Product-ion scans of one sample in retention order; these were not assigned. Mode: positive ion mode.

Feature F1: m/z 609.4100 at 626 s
strong (>30%): 609.410 609.745
medium (5-30%): 608.738 609.073
weak (<5%): 608.066 608.404 609.147

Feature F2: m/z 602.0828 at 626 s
strong (>30%): 115.074 117.091 175.129 186.121 226.949 313.196 380.242 389.246 409.264 409.768 438.285 447.288 467.308 467.807 496.326 496.831 505.333 599.396

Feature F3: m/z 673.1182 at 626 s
strong (>30%): 670.941 671.192 671.441 673.119
medium (5-30%): 652.767 653.100 670.446
weak (<5%): 265.959 648.759 653.439 653.767 659.928 660.184 660.430 660.680 670.698

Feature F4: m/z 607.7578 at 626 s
strong (>30%): 117.090 389.248 409.262 438.287 447.288 496.325 505.330 604.064 604.403 604.734 605.074 605.401
medium (5-30%): 563.376 604.526

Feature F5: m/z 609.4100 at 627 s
strong (>30%): 609.410 609.745
medium (5-30%): 608.739 609.073

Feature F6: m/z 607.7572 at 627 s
strong (>30%): 117.090 175.133 389.248 409.265 447.289 467.308 496.329 505.333 563.371 604.400 604.738 605.070 605.402

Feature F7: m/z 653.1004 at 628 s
strong (>30%): 653.099
medium (5-30%): 609.410 609.743 649.683 649.925
weak (<5%): 226.950 317.207 610.080 610.410 628.759 629.099 629.432 633.759 649.430 650.179 650.401 651.175 651.404

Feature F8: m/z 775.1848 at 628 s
strong (>30%): 775.187
weak (<5%): 157.120 750.833 751.166 751.501 755.500 758.750 759.250 761.502 762.012 771.521 771.720 771.980 772.025 772.516 772.768 773.262 773.510

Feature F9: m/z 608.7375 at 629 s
strong (>30%): 608.735
weak (<5%): 117.088 175.131 313.195 380.239 389.247 409.262 438.283 447.289 467.299 496.324 505.330 563.372 604.524 605.399

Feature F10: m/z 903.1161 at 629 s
strong (>30%): 903.117
medium (5-30%): 901.609
weak (<5%): 117.090 175.129 233.172

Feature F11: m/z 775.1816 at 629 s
strong (>30%): 775.183
weak (<5%): 157.119 184.071 549.351 607.395 651.426 665.435 750.827 751.162 758.497 758.749 771.502 771.712 771.982 772.027 772.500 773.013 773.498

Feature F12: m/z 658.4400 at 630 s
strong (>30%): 655.483 658.440
medium (5-30%): 317.207 609.740 656.489 656.667
weak (<5%): 175.130 313.197 373.231 609.409 638.078 638.424 638.745 655.402 656.920

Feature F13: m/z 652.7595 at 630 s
strong (>30%): 652.761
medium (5-30%): 317.204 609.414 649.173 649.423 649.675 649.924
weak (<5%): 117.090 373.230 609.742 610.076 610.408 628.758 629.094 629.426 650.183 650.408 650.575

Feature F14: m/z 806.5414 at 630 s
strong (>30%): 806.541
weak (<5%): 157.119 787.519 804.190 804.522 804.854

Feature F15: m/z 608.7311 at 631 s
strong (>30%): 608.730
weak (<5%): 117.088 313.190 371.230 389.245 409.260 438.282 467.300 505.327 563.369 605.395

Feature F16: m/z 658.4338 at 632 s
strong (>30%): 658.434
medium (5-30%): 655.480
weak (<5%): 609.734 610.068 638.082 638.415 638.745 639.084 655.415 656.414 656.478 656.665 656.917

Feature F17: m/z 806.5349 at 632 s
strong (>30%): 806.535
weak (<5%): 157.117 787.257 787.507 804.519

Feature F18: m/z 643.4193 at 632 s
strong (>30%): 643.418
weak (<5%): 115.072 301.168 619.398 623.401 623.732 624.068 624.168 624.402 640.403 640.914 641.410 641.578 641.653 641.755 641.909

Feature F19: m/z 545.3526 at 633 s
strong (>30%): 545.352
weak (<5%): 157.116 406.439

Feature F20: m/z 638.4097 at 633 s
strong (>30%): 638.409
medium (5-30%): 158.958 226.945 634.898 635.401
weak (<5%): 115.073 175.126 255.148 447.280 623.884 634.654 635.148 635.638

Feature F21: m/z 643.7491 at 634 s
strong (>30%): 643.750
weak (<5%): 115.072 175.127 447.279 549.341 623.400 623.724 624.070 640.393 641.174 641.404 641.507 641.648 641.902

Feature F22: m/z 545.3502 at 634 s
strong (>30%): 545.349
weak (<5%): 158.958

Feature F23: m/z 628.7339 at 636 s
strong (>30%): 628.734
weak (<5%): 609.388 609.719 610.056

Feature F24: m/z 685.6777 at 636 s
strong (>30%): 685.678
medium (5-30%): 682.093 682.416 682.642 682.763 682.895 683.098 683.424
weak (<5%): 628.727 629.072 643.748 671.170 682.175 682.976 683.490 683.646 683.761 684.027

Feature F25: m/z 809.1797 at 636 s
strong (>30%): 806.523 807.025 807.527
medium (5-30%): 809.179

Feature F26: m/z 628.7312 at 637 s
strong (>30%): 628.731
weak (<5%): 609.386 609.720

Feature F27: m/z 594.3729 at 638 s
strong (>30%): 594.373
weak (<5%): 101.054 129.981 158.955 226.939 255.220 283.250 320.850 545.680 579.366 580.020 590.875 591.044 591.368

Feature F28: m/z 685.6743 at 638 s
strong (>30%): 685.675
medium (5-30%): 628.732 629.068 682.095 682.424 682.760 683.092 683.414
weak (<5%): 629.401 643.401 643.738 682.641 682.898 682.994 683.189 683.487 683.649 684.024

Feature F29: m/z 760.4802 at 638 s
strong (>30%): 760.480
medium (5-30%): 736.460 747.717 747.961 758.466 758.720 758.971
weak (<5%): 184.063 736.123 736.801 739.712 739.962 740.215 740.464 740.802 747.462 748.212 758.896

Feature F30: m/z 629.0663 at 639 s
strong (>30%): 629.067
weak (<5%): 627.388

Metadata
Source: Mus musculus
MS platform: impact
Preparation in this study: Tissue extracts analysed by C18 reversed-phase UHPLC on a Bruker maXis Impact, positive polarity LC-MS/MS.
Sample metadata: treatment: Candida colonization; material: vagina; method: C18 RP-UHPLC positive maXis Impact
